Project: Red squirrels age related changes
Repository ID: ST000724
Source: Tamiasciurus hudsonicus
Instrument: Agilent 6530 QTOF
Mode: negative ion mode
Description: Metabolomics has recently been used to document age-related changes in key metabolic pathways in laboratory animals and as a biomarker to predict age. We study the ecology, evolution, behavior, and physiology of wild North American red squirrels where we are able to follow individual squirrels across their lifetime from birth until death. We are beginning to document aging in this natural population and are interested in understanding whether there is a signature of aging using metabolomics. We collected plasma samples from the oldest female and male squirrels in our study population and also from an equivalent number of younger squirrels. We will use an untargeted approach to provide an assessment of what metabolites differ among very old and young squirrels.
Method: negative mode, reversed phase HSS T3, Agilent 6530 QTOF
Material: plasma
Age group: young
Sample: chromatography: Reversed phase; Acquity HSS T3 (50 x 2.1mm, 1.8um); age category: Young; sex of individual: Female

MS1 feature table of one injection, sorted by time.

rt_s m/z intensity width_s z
55 187.991 3.1e3 5 1
55 298.009 2.6e3 5 -
55 166.010 1.8e3 5 -
55 305.940 1.3e3 10 -
56 257.076 7.9e3 3 1
56 247.985 5.7e3 4 -
56 352.061 4.2e3 6 -
56 264.073 3.1e3 7 -
56 292.874 1.8e3 5 -
56 337.016 1.7e3 4 -
56 256.024 1.3e3 3 -
56 233.028 1.2e3 7 -
56 399.012 1.2e3 2 -
56 374.118 2.2e3 4 -
56 156.030 1.5e3 4 -
56 355.078 1.4e3 6 -
57 335.107 2.9e3 4 -
57 458.067 1.4e3 3 -
57 318.036 1.2e3 4 -
57 283.058 1.5e3 6 -
57 207.052 1.2e3 6 -
58 137.035 4.1e3 23 -
58 160.061 2.5e3 10 -
58 158.045 1.6e3 5 -
58 287.040 1.5e3 8 -
58 231.967 5.1e3 5 -
58 163.060 1.8e3 8 -
58 302.048 1.3e3 5 -
59 404.095 1.6e3 7 -
59 181.061 1.5e3 7 -
59 205.070 1.4e3 8 -
59 383.119 1.2e3 3 -
59 188.048 4.7e3 8 -
59 203.022 4.0e3 17 -
59 174.041 2.9e3 4 -
59 292.082 2.8e3 10 -
59 171.035 2.4e3 7 -
59 151.137 1.6e3 7 -
59 243.968 1.3e3 4 -
59 187.162 1.3e3 7 -
59 185.015 1.3e3 9 -
59 260.055 1.3e3 3 -
60 307.034 4.9e3 11 -
60 347.041 4.7e3 4 -
60 323.007 2.6e3 6 1
60 146.046 2.2e3 4 -
60 232.975 2.1e3 12 -
60 159.030 1.9e3 6 -
60 359.059 2.2e3 10 -
61 335.050 1.8e3 3 -
61 379.088 1.3e3 9 -
61 233.023 1.3e3 3 -
61 375.040 1.2e3 8 -
61 147.024 6.7e3 5 -
62 224.980 2.3e3 5 -
62 286.970 2.2e3 4 -
62 230.994 2.2e3 6 -
62 264.991 2.2e3 3 -
62 260.994 1.5e3 6 -
62 226.977 1.5e3 3 -
62 133.050 5.6e3 8 -
62 136.991 4.1e3 5 -
63 227.016 2.7e3 4 -
63 71.014 2.0e3 6 -
63 303.043 3.8e3 7 -
63 248.983 2.2e3 6 -
64 280.049 2.4e3 5 -
64 310.967 1.6e3 4 -
64 213.889 5.7e3 15 -
65 215.886 3.9e3 15 -
65 130.051 1.6e3 7 -
65 160.841 5.3e3 19 -
65 256.094 1.3e3 6 -
66 247.044 3.5e3 7 -
66 113.020 2.7e3 7 -
66 438.136 1.7e3 7 -
67 171.010 6.3e3 6 -
67 264.072 1.2e3 4 -
67 402.160 2.7e3 8 1
67 169.047 2.6e3 5 -
67 248.054 1.9e3 6 -
70 171.036 1.4e3 5 -
71 164.946 2.6e3 22 -
72 236.967 2.9e3 6 -
72 229.033 1.7e3 7 -
72 181.069 1.4e3 6 -
72 238.028 1.2e3 4 -
72 201.801 1.2e3 9 -
72 199.804 5.0e3 11 -
72 167.002 4.9e3 8 -
72 279.858 2.2e3 10 -
72 269.078 1.5e3 4 -
73 196.022 4.5e3 6 -
73 257.076 2.6e3 4 -
73 185.993 5.6e3 7 -
73 247.984 5.0e3 7 -
73 164.011 2.5e3 7 -
73 277.860 2.4e3 11 -
73 147.027 2.2e3 11 -
73 396.113 1.5e3 5 -
74 288.877 6.0e3 6 1
74 372.104 4.3e3 6 1
74 257.819 3.4e3 18 -
74 280.064 3.2e3 4 -
74 268.055 2.7e3 4 -
74 292.871 2.1e3 4 -
74 302.049 1.8e3 4 -
74 308.096 1.6e3 10 -
74 166.010 1.2e3 6 -
74 205.838 1.2e3 11 -
75 288.120 6.5e3 6 -
75 255.822 3.9e3 18 -
75 310.101 1.5e3 6 -
76 259.816 1.3e3 18 -
77 169.049 1.3e3 6 -
77 171.040 2.8e3 7 -
77 219.013 2.1e3 6 -
77 160.061 1.9e3 6 -
77 291.034 1.4e3 4 -
78 270.974 2.4e3 5 -
78 155.014 2.2e3 8 -
78 248.989 1.6e3 10 -
78 96.961 5.1e3 30 -
78 187.002 2.2e3 6 -
78 101.024 1.6e3 16 -
78 269.074 1.5e3 5 -
79 188.055 3.3e3 6 -
79 240.022 1.7e3 6 -
79 395.094 1.5e3 6 -
80 188.056 3.1e3 5 -
80 185.007 2.8e3 7 -
80 216.043 2.5e3 6 -
80 342.054 1.2e3 7 -
80 248.054 7.7e3 6 1
80 174.976 4.3e3 12 -
80 257.030 2.2e3 3 -
80 300.015 2.0e3 5 -
80 176.975 1.5e3 6 -
81 73.030 5.6e3 5 -
81 424.136 5.2e3 4 1
81 238.025 4.6e3 6 -
81 383.122 3.7e3 4 1
81 236.969 3.1e3 12 -
81 229.032 2.8e3 13 -
81 320.077 2.1e3 4 1
81 361.090 7.9e3 5 1
81 306.055 2.4e3 8 -
82 957.971 1.2e3 30 1
82 136.992 3.9e3 5 -
83 140.986 1.5e3 20 -
83 511.141 1.3e3 4 -
83 333.093 6.7e3 5 1
83 311.050 2.0e3 5 -
83 199.804 1.4e3 13 -
84 341.029 3.1e3 6 -
84 260.027 2.0e3 6 -
84 279.186 1.7e3 3 -
84 282.080 1.4e3 9 -
84 611.144 1.3e3 4 -
84 379.082 1.3e3 4 -
84 195.810 2.2e3 17 -
84 242.100 1.2e3 3 -
85 154.918 1.6e3 21 -
85 374.148 1.4e3 3 -
85 188.046 1.4e3 4 -
85 347.108 3.1e3 4 1
85 387.022 1.2e3 11 -
86 131.041 1.2e3 11 -
87 147.028 4.9e3 5 -
87 222.988 4.8e3 11 -
87 327.030 1.3e3 11 -
87 304.055 1.3e3 12 -
87 297.055 1.5e3 6 -
88 227.076 1.9e3 6 -
89 269.082 1.7e3 11 -
90 145.058 2.0e3 14 -
90 191.018 1.7e3 4 -
91 162.995 3.3e3 11 -
91 239.018 1.6e3 10 -
91 292.927 2.1e3 15 -
91 297.058 1.4e3 5 -
91 254.953 1.3e3 8 -
92 389.187 4.7e3 9 1
92 217.032 4.2e3 14 -
92 231.047 2.7e3 9 -
92 283.100 2.5e3 10 -
92 162.044 1.6e3 5 -
92 318.081 1.5e3 7 -
92 258.091 1.3e3 10 -
92 256.116 6.3e3 8 -
92 73.030 5.9e3 4 -
92 255.960 5.0e3 12 -
92 164.836 4.3e3 32 -
92 304.079 2.8e3 5 -
92 290.930 2.5e3 9 -
92 139.016 2.2e3 10 -
92 320.089 1.5e3 4 -
92 199.026 1.3e3 15 -
92 219.009 1.2e3 6 -
92 418.140 1.2e3 9 -
